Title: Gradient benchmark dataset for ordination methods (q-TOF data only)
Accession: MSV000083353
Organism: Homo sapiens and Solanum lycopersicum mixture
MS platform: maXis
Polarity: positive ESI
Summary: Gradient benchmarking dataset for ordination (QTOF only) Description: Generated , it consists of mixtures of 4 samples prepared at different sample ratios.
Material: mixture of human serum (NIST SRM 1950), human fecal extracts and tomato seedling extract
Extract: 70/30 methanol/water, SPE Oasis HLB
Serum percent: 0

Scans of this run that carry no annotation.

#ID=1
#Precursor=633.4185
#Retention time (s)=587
peak_mz | I(rel)
----- | -----
129.0695 | 3
135.0876 | 3
137.0959 | 3
188.1045 | 4
195.0226 | 3
302.1236 | 3
317.1816 | 3
333.1722 | 3
335.1013 | 4
366.3185 | 3
497.2977 | 3
567.0198 | 3
575.4124 | 12
633.4181 | 100

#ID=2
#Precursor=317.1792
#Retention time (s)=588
peak_mz | I(rel)
----- | -----
91.0574 | 7
110.9760 | 10
123.0445 | 6
128.9845 | 12
141.0239 | 7
146.9994 | 11
179.0272 | 16
189.0438 | 7
205.0412 | 8
217.0776 | 7
227.1015 | 9
245.1082 | 12
297.1342 | 11
317.1800 | 100

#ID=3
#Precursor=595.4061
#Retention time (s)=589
peak_mz | I(rel)
----- | -----
317.1797 | 100
318.1801 | 20
335.1901 | 57
336.1958 | 9

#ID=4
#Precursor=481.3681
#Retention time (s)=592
peak_mz | I(rel)
----- | -----
105.0713 | 8
121.0622 | 13
179.0260 | 7
209.0777 | 11
225.0868 | 28
251.0844 | 8
315.2313 | 13
319.2647 | 20
337.2119 | 7
397.3114 | 10
451.3587 | 11
479.3053 | 13
479.3433 | 10
481.3703 | 100

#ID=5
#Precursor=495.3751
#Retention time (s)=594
peak_mz | I(rel)
----- | -----
107.0823 | 5
251.0416 | 7
267.1598 | 13
268.1662 | 6
285.1330 | 7
285.1718 | 20
286.1794 | 8
303.1303 | 14
303.1834 | 100
304.1886 | 19
305.2133 | 5
326.2086 | 5
347.2646 | 6
441.2186 | 12

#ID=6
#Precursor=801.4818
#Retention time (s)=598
peak_mz | I(rel)
----- | -----
93.0713 | 7
107.0878 | 5
184.0802 | 7
185.1329 | 6
199.1041 | 6
273.1026 | 5
335.2574 | 5
350.1851 | 5
374.3204 | 5
391.1087 | 6
491.2623 | 25
492.2787 | 7
519.2911 | 6
801.4834 | 100

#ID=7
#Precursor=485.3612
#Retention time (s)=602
peak_mz | I(rel)
----- | -----
163.1549 | 2
165.0887 | 4
216.0710 | 2
223.0661 | 2
224.0641 | 2
225.0513 | 2
226.0419 | 3
227.0384 | 2
239.0728 | 2
299.0690 | 2
303.0672 | 3
321.2762 | 7
482.3679 | 2
485.3619 | 100

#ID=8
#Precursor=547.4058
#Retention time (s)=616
peak_mz | I(rel)
----- | -----
293.1771 | 19
294.1856 | 4
311.1889 | 100
312.1921 | 18
329.2011 | 34
330.2031 | 10

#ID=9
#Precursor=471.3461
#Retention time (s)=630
peak_mz | I(rel)
----- | -----
149.1255 | 6
173.1324 | 8
188.9729 | 6
237.0102 | 6
271.1103 | 7
272.8926 | 6
281.1353 | 6
295.1936 | 6
299.2527 | 6
304.9560 | 9
311.1992 | 8
331.2060 | 9
440.3499 | 6
471.3464 | 100

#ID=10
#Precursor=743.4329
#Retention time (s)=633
peak_mz | I(rel)
----- | -----
121.0992 | 7
221.1025 | 5
258.9577 | 5
293.0809 | 5
308.0648 | 6
333.1473 | 5
335.2600 | 6
456.0760 | 5
457.2448 | 7
465.2064 | 15
519.2858 | 21
519.3323 | 7
520.2830 | 10
743.4300 | 100

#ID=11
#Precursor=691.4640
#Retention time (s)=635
peak_mz | I(rel)
----- | -----
153.0467 | 3
184.0705 | 13
185.0738 | 3
237.1069 | 3
251.0852 | 6
281.0956 | 5
312.0810 | 3
321.2349 | 4
330.3200 | 3
333.2473 | 3
497.4114 | 3
576.4888 | 4
688.4739 | 3
691.4628 | 100

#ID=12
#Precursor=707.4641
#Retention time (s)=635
peak_mz | I(rel)
----- | -----
98.0654 | 6
133.0933 | 6
191.1087 | 18
205.1145 | 8
271.1670 | 6
407.1600 | 7
432.4293 | 6
581.3729 | 6
582.3816 | 100
583.3250 | 6
583.3762 | 44
584.3906 | 18
663.4247 | 8
707.4581 | 43

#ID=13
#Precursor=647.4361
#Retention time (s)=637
peak_mz | I(rel)
----- | -----
103.0408 | 6
119.0747 | 7
123.0414 | 6
149.0963 | 7
149.1310 | 7
157.1032 | 6
195.0877 | 7
310.9027 | 5
339.2168 | 14
431.7507 | 6
481.3362 | 6
516.3707 | 6
589.4208 | 8
647.4349 | 100

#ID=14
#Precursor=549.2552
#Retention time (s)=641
peak_mz | I(rel)
----- | -----
105.0685 | 5
197.0269 | 5
211.0345 | 5
284.1062 | 6
285.0366 | 5
307.2087 | 7
311.1965 | 10
416.2807 | 5
477.2608 | 8
490.2291 | 13
491.2454 | 5
494.0144 | 9
521.2563 | 10
549.2493 | 100

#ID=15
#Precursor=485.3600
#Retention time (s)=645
peak_mz | I(rel)
----- | -----
97.0677 | 3
186.0666 | 3
243.2294 | 3
251.1710 | 3
321.2760 | 77
322.2777 | 21
323.2846 | 3
483.3441 | 8
485.3607 | 100

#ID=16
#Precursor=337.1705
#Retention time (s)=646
peak_mz | I(rel)
----- | -----
140.9858 | 29
143.0007 | 31
155.0006 | 50
157.0160 | 38
167.0027 | 26
169.0165 | 39
170.9943 | 25
174.9881 | 41
183.0331 | 33
185.0119 | 36
186.9912 | 36
189.0061 | 100
199.0258 | 27
201.0196 | 24

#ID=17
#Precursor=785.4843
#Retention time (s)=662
peak_mz | I(rel)
----- | -----
133.1039 | 5
184.0731 | 61
259.2067 | 4
307.2288 | 4
317.2108 | 5
335.2532 | 6
403.2781 | 11
489.3979 | 4
491.2576 | 26
492.2684 | 6
493.2731 | 4
507.2742 | 4
535.2755 | 8
785.4774 | 100

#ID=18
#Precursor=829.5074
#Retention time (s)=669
peak_mz | I(rel)
----- | -----
123.1073 | 6
153.1304 | 6
175.0856 | 5
188.1382 | 5
299.1326 | 5
345.1943 | 5
397.1854 | 5
445.1833 | 5
519.2039 | 5
519.2869 | 11
520.2946 | 7
552.2950 | 6
731.5656 | 6
829.5013 | 100

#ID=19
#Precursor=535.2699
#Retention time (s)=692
peak_mz | I(rel)
----- | -----
115.9641 | 4
198.9434 | 3
199.1424 | 3
311.2102 | 4
331.1921 | 3
342.2808 | 3
404.8524 | 3
463.2944 | 5
476.2626 | 6
477.2694 | 3
505.2203 | 3
516.3924 | 3
520.2468 | 3
535.2698 | 100

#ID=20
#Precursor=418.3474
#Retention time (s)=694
peak_mz | I(rel)
----- | -----
136.0510 | 24
137.0600 | 68
138.0680 | 35
150.0705 | 16
161.0566 | 7
163.0760 | 8
177.0915 | 100
178.0951 | 14
191.1054 | 10
313.2079 | 8
331.2137 | 7
400.3330 | 94
401.3389 | 27
402.3403 | 6

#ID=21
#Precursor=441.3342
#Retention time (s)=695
peak_mz | I(rel)
----- | -----
158.0341 | 54
159.0391 | 7
160.0492 | 7
165.0891 | 2
176.0441 | 2
199.0743 | 6
305.2806 | 30
306.2852 | 9
307.2890 | 2
425.3040 | 2
441.3304 | 100

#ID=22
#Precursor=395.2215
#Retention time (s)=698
peak_mz | I(rel)
----- | -----
116.9746 | 22
131.0017 | 33
143.0012 | 29
148.9612 | 24
170.9950 | 20
173.0114 | 25
174.9906 | 100
176.9874 | 31
177.0058 | 35
181.0553 | 26
185.0109 | 27
189.0067 | 84
199.0272 | 26
203.0223 | 29

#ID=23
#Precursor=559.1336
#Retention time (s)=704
peak_mz | I(rel)
----- | -----
93.0717 | 8
223.0629 | 8
225.0445 | 13
226.0385 | 7
227.0379 | 9
233.0359 | 6
237.1086 | 6
263.1563 | 7
288.0031 | 6
356.0766 | 7
357.0658 | 11
373.0929 | 7
488.1924 | 6
559.1295 | 100

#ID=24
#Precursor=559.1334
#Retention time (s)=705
peak_mz | I(rel)
----- | -----
223.0662 | 5
225.0437 | 7
226.0431 | 5
227.0369 | 4
285.0124 | 5
287.0077 | 6
299.0611 | 3
301.0621 | 8
302.0598 | 3
305.0233 | 4
355.0683 | 7
356.0638 | 3
357.0645 | 6
559.1311 | 100

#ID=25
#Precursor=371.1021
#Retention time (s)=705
peak_mz | I(rel)
----- | -----
167.0554 | 16
266.9984 | 34
267.9987 | 17
268.9793 | 30
281.0533 | 12
283.0323 | 27
285.0097 | 100
286.0074 | 28
287.0118 | 11
299.0601 | 45
300.0655 | 10
301.0586 | 15
304.0228 | 11
355.0746 | 12

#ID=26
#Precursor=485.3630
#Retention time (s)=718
peak_mz | I(rel)
----- | -----
161.0688 | 4
202.0565 | 9
203.0688 | 17
206.0845 | 4
213.0130 | 5
221.1152 | 5
228.2325 | 5
255.1180 | 5
270.2108 | 7
339.2221 | 9
481.3549 | 4
482.3638 | 12
483.3447 | 16
485.3610 | 100

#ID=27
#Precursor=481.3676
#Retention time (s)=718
peak_mz | I(rel)
----- | -----
85.0250 | 6
153.9937 | 11
209.0756 | 8
209.8824 | 9
268.9223 | 7
288.0104 | 7
297.9362 | 7
309.1709 | 7
313.8973 | 7
318.9675 | 10
319.2604 | 8
368.9857 | 7
479.3507 | 14
481.3654 | 100

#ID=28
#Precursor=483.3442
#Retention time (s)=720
peak_mz | I(rel)
----- | -----
119.0830 | 6
193.0794 | 6
233.9056 | 6
236.9308 | 5
237.1012 | 5
239.9418 | 6
242.9126 | 5
278.9972 | 5
295.1158 | 5
322.9382 | 7
328.1444 | 5
339.2201 | 8
481.3639 | 41
483.3439 | 100

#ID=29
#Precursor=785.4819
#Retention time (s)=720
peak_mz | I(rel)
----- | -----
87.0966 | 4
184.0726 | 100
185.0543 | 7
185.0764 | 9
287.0731 | 4
311.1672 | 4
325.1630 | 5
358.0710 | 5
483.2824 | 6
485.3604 | 4
491.2612 | 13
504.4803 | 5
535.2853 | 4
785.4791 | 31

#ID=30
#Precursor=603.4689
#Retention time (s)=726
peak_mz | I(rel)
----- | -----
109.1025 | 7
119.0856 | 4
146.1044 | 4
170.1038 | 3
209.1305 | 5
214.1291 | 3
221.1266 | 4
321.2081 | 19
322.2097 | 4
339.2202 | 100
340.2222 | 19
341.2291 | 5
357.2309 | 15
358.2305 | 4

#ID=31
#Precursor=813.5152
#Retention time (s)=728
peak_mz | I(rel)
----- | -----
184.0780 | 9
185.0782 | 3
207.0622 | 2
243.0869 | 3
244.1323 | 3
317.2159 | 2
381.3039 | 4
483.3509 | 3
519.2939 | 15
520.2955 | 7
535.2886 | 11
536.2941 | 3
811.5187 | 2
813.5085 | 100

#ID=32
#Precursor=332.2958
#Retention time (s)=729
peak_mz | I(rel)
----- | -----
92.0609 | 5
95.0850 | 5
97.0627 | 5
99.0664 | 5
107.0883 | 11
119.0797 | 5
140.1074 | 7
180.1273 | 5
194.1528 | 6
206.1498 | 5
219.1057 | 6
250.8747 | 5
261.2208 | 6
332.2922 | 100

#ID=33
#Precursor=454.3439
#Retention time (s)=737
peak_mz | I(rel)
----- | -----
109.0992 | 6
121.0631 | 5
123.0742 | 5
151.0726 | 6
163.0657 | 6
172.0514 | 48
173.0087 | 5
173.0513 | 6
174.0653 | 7
200.2015 | 10
213.0893 | 15
305.2799 | 13
452.3600 | 5
454.3417 | 100

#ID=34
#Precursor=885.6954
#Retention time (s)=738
peak_mz | I(rel)
----- | -----
454.3416 | 100
455.3453 | 30
456.3484 | 6
885.6882 | 11

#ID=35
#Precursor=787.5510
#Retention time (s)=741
peak_mz | I(rel)
----- | -----
184.0734 | 71
185.0769 | 5
356.2697 | 2
357.2834 | 3
358.2828 | 3
395.2575 | 6
397.2736 | 2
415.2752 | 4
524.4987 | 5
525.5151 | 2
771.5560 | 4
785.4732 | 3
787.5473 | 100

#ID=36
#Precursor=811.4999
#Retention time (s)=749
peak_mz | I(rel)
----- | -----
183.9999 | 5
184.0740 | 100
241.1917 | 7
342.2014 | 5
357.2876 | 10
371.9375 | 5
385.8650 | 6
399.3286 | 9
417.3317 | 7
418.3427 | 8
519.2932 | 21
533.2784 | 7
808.5065 | 11
811.4913 | 97

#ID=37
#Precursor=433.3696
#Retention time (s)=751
peak_mz | I(rel)
----- | -----
117.0742 | 6
123.0805 | 15
135.0836 | 4
151.0764 | 100
152.0821 | 6
175.0811 | 6
177.0886 | 6
191.1080 | 26
192.1110 | 6
203.1074 | 7
206.1297 | 5
213.0127 | 5
414.3496 | 9
415.3564 | 6

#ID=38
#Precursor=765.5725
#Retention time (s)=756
peak_mz | I(rel)
----- | -----
163.1431 | 11
184.0735 | 31
261.2230 | 8
309.2556 | 43
310.2595 | 8
335.2556 | 10
337.2503 | 24
355.2630 | 72
356.2712 | 18
357.2792 | 100
358.2853 | 22
373.2737 | 95
374.2750 | 28
391.2836 | 29

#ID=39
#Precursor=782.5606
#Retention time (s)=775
peak_mz | I(rel)
----- | -----
126.0232 | 4
146.9838 | 6
184.0733 | 100
185.0766 | 5
208.0639 | 5
229.1586 | 5
321.2563 | 4
328.1526 | 4
339.2691 | 13
382.2061 | 4
464.2237 | 4
464.2820 | 50
465.2915 | 10
482.2959 | 4

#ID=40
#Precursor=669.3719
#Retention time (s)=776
peak_mz | I(rel)
----- | -----
286.0287 | 15
288.0241 | 9
306.2031 | 3
306.2803 | 100
307.2823 | 17
318.0501 | 14
319.0580 | 4
346.0806 | 9
347.0903 | 5
364.0297 | 3
364.0915 | 12
496.4679 | 5
622.0284 | 13
669.3631 | 13

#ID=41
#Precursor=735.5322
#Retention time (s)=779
peak_mz | I(rel)
----- | -----
151.0731 | 6
184.0748 | 16
328.1560 | 7
413.3474 | 6
468.3495 | 9
592.4368 | 100
593.4431 | 30
610.4459 | 61
611.4489 | 22
612.4601 | 6
717.5177 | 44
718.5177 | 30
719.5327 | 9
735.5359 | 33

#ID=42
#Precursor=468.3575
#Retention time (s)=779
peak_mz | I(rel)
----- | -----
147.1192 | 5
158.9939 | 4
165.0895 | 6
166.0933 | 6
171.0321 | 4
186.0669 | 18
204.0755 | 5
205.1251 | 4
293.3089 | 4
305.2347 | 4
305.2763 | 18
306.2866 | 8
386.1381 | 4
468.3561 | 100

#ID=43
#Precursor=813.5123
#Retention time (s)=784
peak_mz | I(rel)
----- | -----
173.1178 | 5
180.1031 | 7
184.0732 | 48
185.0801 | 5
204.1828 | 4
231.0543 | 4
243.0824 | 6
339.2108 | 4
519.2953 | 12
520.3022 | 7
535.1467 | 4
535.2853 | 7
536.2935 | 7
813.5093 | 100

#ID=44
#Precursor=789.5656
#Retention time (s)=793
peak_mz | I(rel)
----- | -----
184.0733 | 13
185.0751 | 1
277.2112 | 1
335.2554 | 1
357.2855 | 3
358.2820 | 2
359.2814 | 2
397.2754 | 5
398.2732 | 1
411.1491 | 1
415.2849 | 5
416.2975 | 2
787.5656 | 1
789.5637 | 100

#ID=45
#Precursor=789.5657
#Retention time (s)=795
peak_mz | I(rel)
----- | -----
184.0745 | 6
185.0782 | 1
357.2729 | 1
358.2795 | 2
397.2723 | 3
415.2827 | 7
416.2867 | 2
789.5624 | 100

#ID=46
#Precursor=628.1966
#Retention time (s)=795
peak_mz | I(rel)
----- | -----
167.0542 | 14
223.0640 | 56
224.0630 | 13
225.0438 | 37
281.0506 | 13
285.0102 | 32
286.0085 | 14
299.0627 | 57
300.0635 | 14
355.0685 | 100
356.0691 | 28
357.0642 | 14
359.0268 | 32
360.0322 | 16

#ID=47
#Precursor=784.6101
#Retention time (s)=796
peak_mz | I(rel)
----- | -----
121.1028 | 3
184.0741 | 94
185.0783 | 6
195.1360 | 4
215.1775 | 4
247.1678 | 4
275.1980 | 3
339.2679 | 11
357.2791 | 100
358.2845 | 17

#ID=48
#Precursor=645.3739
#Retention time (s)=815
peak_mz | I(rel)
----- | -----
119.0817 | 3
142.9370 | 4
181.0864 | 4
229.0950 | 3
282.2794 | 100
283.2799 | 24
286.0281 | 15
288.0389 | 4
318.0530 | 13
320.0533 | 4
346.0834 | 6
355.2176 | 3
364.0906 | 12
389.2641 | 3

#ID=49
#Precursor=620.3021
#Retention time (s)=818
peak_mz | I(rel)
----- | -----
331.9533 | 11
351.9597 | 8
393.9715 | 21
413.9749 | 13
415.9733 | 14
455.9877 | 17
475.9934 | 22
477.9896 | 40
540.0070 | 100
541.0095 | 10
558.0182 | 38
561.2864 | 74
562.2898 | 28
593.2803 | 8

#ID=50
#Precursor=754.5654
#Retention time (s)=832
peak_mz | I(rel)
----- | -----
86.0929 | 6
129.0564 | 5
184.0734 | 100
249.1832 | 7
260.1979 | 6
261.2234 | 9
313.2746 | 10
323.1414 | 7
342.2819 | 14
343.2896 | 7
344.2910 | 7
360.2535 | 6
436.2837 | 11
456.3066 | 7

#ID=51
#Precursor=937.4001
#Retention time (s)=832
peak_mz | I(rel)
----- | -----
218.9251 | 7
247.2077 | 7
277.1171 | 6
314.2981 | 6
352.0919 | 6
491.2607 | 9
657.3483 | 9
658.3564 | 12
769.4899 | 56
770.4833 | 21
771.4929 | 9
928.5352 | 6
935.4796 | 8
935.5670 | 100

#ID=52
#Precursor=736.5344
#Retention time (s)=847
peak_mz | I(rel)
----- | -----
184.0759 | 1
282.2763 | 1
300.2847 | 1
320.2603 | 1
482.3051 | 1
511.3045 | 1
554.5112 | 1
556.4619 | 1
736.5326 | 100

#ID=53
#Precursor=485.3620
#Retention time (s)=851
peak_mz | I(rel)
----- | -----
102.0601 | 5
138.0603 | 5
153.1270 | 6
190.8973 | 5
200.2103 | 6
217.1259 | 5
221.0977 | 6
229.2365 | 6
235.1171 | 7
283.2647 | 9
378.8448 | 5
381.2881 | 5
483.3788 | 18
485.3603 | 100

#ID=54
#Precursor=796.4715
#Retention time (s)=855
peak_mz | I(rel)
----- | -----
165.0889 | 8
184.0726 | 30
262.2515 | 38
346.1696 | 9
396.1750 | 9
425.3167 | 8
437.2117 | 8
503.3046 | 8
538.5192 | 21
539.5295 | 11
736.5331 | 100
737.5297 | 42
793.5434 | 11
794.4928 | 8

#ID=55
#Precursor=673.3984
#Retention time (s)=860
peak_mz | I(rel)
----- | -----
184.0711 | 4
208.0614 | 4
288.0478 | 11
306.2776 | 5
308.2535 | 6
308.2957 | 100
309.2570 | 5
309.2985 | 26
316.0752 | 7
333.1500 | 5
334.0871 | 15
364.0944 | 6
641.3773 | 11
642.3755 | 5

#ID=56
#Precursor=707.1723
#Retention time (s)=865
peak_mz | I(rel)
----- | -----
134.9815 | 16
223.0657 | 9
225.0505 | 7
301.0543 | 7
355.0730 | 14
356.0736 | 7
357.0639 | 11
359.0252 | 6
361.0217 | 8
575.5012 | 13
576.5126 | 7
597.4870 | 6
598.4836 | 7
707.1680 | 100

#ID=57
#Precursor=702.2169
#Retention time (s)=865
peak_mz | I(rel)
----- | -----
167.0556 | 17
223.0657 | 58
225.0440 | 27
285.0105 | 58
299.0633 | 64
300.0650 | 21
355.0705 | 100
356.0724 | 29
357.0721 | 17
359.0308 | 61
360.0320 | 19
361.0288 | 20
371.1043 | 27
429.0881 | 21

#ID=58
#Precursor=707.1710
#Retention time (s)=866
peak_mz | I(rel)
----- | -----
223.0641 | 8
227.0433 | 4
285.0128 | 5
299.0620 | 7
300.0645 | 6
301.0603 | 6
355.0701 | 6
356.0724 | 8
357.0687 | 11
358.0664 | 4
359.0286 | 6
361.0245 | 5
597.4883 | 5
707.1711 | 100

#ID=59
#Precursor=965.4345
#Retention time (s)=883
peak_mz | I(rel)
----- | -----
519.2938 | 17
520.2891 | 3
797.3622 | 4
797.4397 | 7
797.5161 | 100
798.5217 | 49
799.5328 | 12

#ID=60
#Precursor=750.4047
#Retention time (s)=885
peak_mz | I(rel)
----- | -----
134.9754 | 4
190.8993 | 3
191.1068 | 4
208.1285 | 3
342.2737 | 8
343.2809 | 4
357.2789 | 3
395.1706 | 3
575.5101 | 3
617.4594 | 5
709.3768 | 100
710.3849 | 53
711.3778 | 65
712.3767 | 12

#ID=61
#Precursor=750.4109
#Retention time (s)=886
peak_mz | I(rel)
----- | -----
131.0873 | 4
184.0770 | 4
239.2381 | 4
313.2722 | 7
314.2946 | 4
335.2659 | 5
342.2815 | 5
693.3467 | 5
709.3807 | 100
710.2870 | 4
710.3812 | 44
711.3798 | 44
712.3904 | 15
748.4183 | 4

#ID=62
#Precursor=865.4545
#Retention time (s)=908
peak_mz | I(rel)
----- | -----
191.9058 | 3
235.1335 | 3
298.2467 | 3
323.2437 | 5
397.2693 | 5
398.2601 | 3
405.1572 | 4
587.3467 | 3
697.5394 | 100
698.5400 | 40
699.5533 | 14
785.5248 | 3
819.4526 | 4
835.6868 | 3

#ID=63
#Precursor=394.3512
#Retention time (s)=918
peak_mz | I(rel)
----- | -----
107.0837 | 3
134.0963 | 9
135.1010 | 4
150.0218 | 3
193.0854 | 7
197.0673 | 3
256.2641 | 3
284.0488 | 3
322.1575 | 3
322.2517 | 14
323.2685 | 8
335.1781 | 4
392.3421 | 4
394.3455 | 100

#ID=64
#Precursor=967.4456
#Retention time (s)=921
peak_mz | I(rel)
----- | -----
520.2762 | 3
520.3140 | 4
521.3081 | 8
522.3329 | 3
799.3247 | 3
799.4296 | 8
799.5313 | 100
800.4226 | 3
800.5370 | 63
801.5450 | 15
802.5399 | 4

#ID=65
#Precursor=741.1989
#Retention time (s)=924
peak_mz | I(rel)
----- | -----
167.0543 | 37
184.0722 | 17
225.0426 | 34
239.0957 | 38
281.0504 | 22
299.0618 | 100
300.0626 | 19
301.0585 | 15
344.9750 | 19
355.0665 | 14
359.0300 | 47
360.0285 | 18
415.0351 | 16
416.0434 | 14

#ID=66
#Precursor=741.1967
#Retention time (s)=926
peak_mz | I(rel)
----- | -----
149.0450 | 17
167.0564 | 39
225.0427 | 23
239.0934 | 27
281.0525 | 22
299.0627 | 100
300.0651 | 21
301.0604 | 12
341.0165 | 13
344.9763 | 16
355.0689 | 17
359.0289 | 46
360.0287 | 17
415.0403 | 25

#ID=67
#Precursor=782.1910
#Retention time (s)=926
peak_mz | I(rel)
----- | -----
184.0740 | 22
223.0656 | 12
225.0570 | 8
287.0123 | 8
299.0612 | 16
300.0629 | 9
301.0630 | 11
355.0726 | 12
356.0718 | 15
357.0714 | 13
358.0684 | 12
372.1011 | 9
431.0865 | 8
782.1877 | 100

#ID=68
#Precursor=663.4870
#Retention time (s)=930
peak_mz | I(rel)
----- | -----
121.1022 | 10
128.0313 | 11
179.0706 | 8
421.2712 | 17
439.2079 | 15
440.2054 | 7
495.2602 | 30
496.2674 | 15
551.3261 | 21
552.3430 | 9
576.4571 | 16
607.3772 | 8
645.4951 | 9
663.4922 | 100

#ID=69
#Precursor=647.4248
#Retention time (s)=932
peak_mz | I(rel)
----- | -----
267.2195 | 9
331.2509 | 6
347.1702 | 8
367.1157 | 7
379.2887 | 6
396.2158 | 7
423.1686 | 10
479.1853 | 9
479.2374 | 13
535.2975 | 13
536.3088 | 13
591.3573 | 10
592.3527 | 6
647.4181 | 100

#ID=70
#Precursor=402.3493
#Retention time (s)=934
peak_mz | I(rel)
----- | -----
109.0648 | 10
136.0528 | 42
137.0587 | 100
138.0654 | 28
149.0899 | 5
150.0690 | 14
150.1028 | 5
163.0748 | 15
177.0910 | 74
178.0935 | 11
191.1073 | 12
192.1146 | 5
373.9627 | 7
402.3491 | 23

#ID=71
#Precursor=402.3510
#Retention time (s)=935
peak_mz | I(rel)
----- | -----
108.0590 | 7
109.0662 | 9
136.0513 | 25
137.0599 | 100
138.0660 | 36
139.0711 | 4
149.0590 | 5
149.0970 | 5
150.0659 | 13
163.0779 | 6
177.0905 | 87
178.0943 | 12
191.1068 | 7
402.3471 | 22

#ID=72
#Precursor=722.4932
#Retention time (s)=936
peak_mz | I(rel)
----- | -----
439.2036 | 25
495.2654 | 100
496.2667 | 31
497.2713 | 11
551.3269 | 89
552.3284 | 40
553.3333 | 10
607.3242 | 7
607.3870 | 68
608.3894 | 44
609.3947 | 9
663.4541 | 36
664.4526 | 16
685.4347 | 43

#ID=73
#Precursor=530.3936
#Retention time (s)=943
peak_mz | I(rel)
----- | -----
149.0972 | 12
164.0848 | 21
165.0900 | 100
177.0934 | 6
205.1220 | 7
226.2440 | 6
235.1721 | 6
238.2580 | 12
239.0681 | 7
256.2648 | 9
265.1035 | 11
430.3811 | 36
431.3811 | 12
432.3921 | 6

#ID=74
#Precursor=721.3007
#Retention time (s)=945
peak_mz | I(rel)
----- | -----
302.2100 | 7
439.2010 | 10
495.2662 | 83
496.2719 | 20
551.3250 | 78
552.3329 | 28
553.3843 | 100
554.3912 | 26
555.3930 | 9
607.3278 | 9
607.3896 | 59
608.3943 | 20
663.4595 | 29
664.4623 | 9

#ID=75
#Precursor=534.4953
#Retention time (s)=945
peak_mz | I(rel)
----- | -----
95.0882 | 7
135.1115 | 8
147.1185 | 7
165.0886 | 8
260.2372 | 57
261.2435 | 7
262.2568 | 6
265.1052 | 7
278.2534 | 7
281.2992 | 17
282.2819 | 100
283.2837 | 9
294.2729 | 7
299.3027 | 12

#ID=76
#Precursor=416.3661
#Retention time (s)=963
peak_mz | I(rel)
----- | -----
122.0719 | 3
137.0600 | 3
150.0675 | 21
151.0750 | 100
152.0806 | 14
164.0830 | 4
177.0907 | 7
191.1061 | 28
192.1115 | 3
416.3646 | 18

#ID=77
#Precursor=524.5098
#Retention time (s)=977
peak_mz | I(rel)
----- | -----
189.1713 | 4
252.2690 | 12
264.2688 | 100
265.2710 | 18
282.2811 | 14
506.5089 | 3

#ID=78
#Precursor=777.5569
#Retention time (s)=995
peak_mz | I(rel)
----- | -----
101.0304 | 4
225.0463 | 4
227.0634 | 5
237.0632 | 5
281.0512 | 4
359.0193 | 4
371.1010 | 5
419.2221 | 4
497.3109 | 19
498.3119 | 5
521.3021 | 13
522.3214 | 4
741.4843 | 4
777.5491 | 100

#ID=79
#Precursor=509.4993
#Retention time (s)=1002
peak_mz | I(rel)
----- | -----
193.0865 | 7
223.0727 | 8
226.2158 | 15
253.2675 | 16
254.2461 | 100
255.2487 | 9
256.2655 | 8
261.0295 | 9
271.2740 | 15
281.2875 | 8
282.2809 | 98
283.2772 | 21
299.3044 | 14
310.3101 | 17

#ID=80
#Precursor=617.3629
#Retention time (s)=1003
peak_mz | I(rel)
----- | -----
203.1384 | 13
219.1762 | 50
220.1783 | 32
274.9374 | 15
371.9679 | 13
393.9680 | 19
413.9781 | 15
415.9656 | 20
455.9881 | 21
475.9922 | 22
477.9953 | 28
540.0067 | 100
558.0119 | 37
615.5786 | 66

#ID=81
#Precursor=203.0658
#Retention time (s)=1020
peak_mz | I(rel)
----- | -----
108.0463 | 5
117.0627 | 5
131.0587 | 8
143.0725 | 6
147.1003 | 6
152.9889 | 8
159.0932 | 9
160.0210 | 5
163.0302 | 10
170.0862 | 14
188.0413 | 29
192.9969 | 9
201.0499 | 6
203.0658 | 100
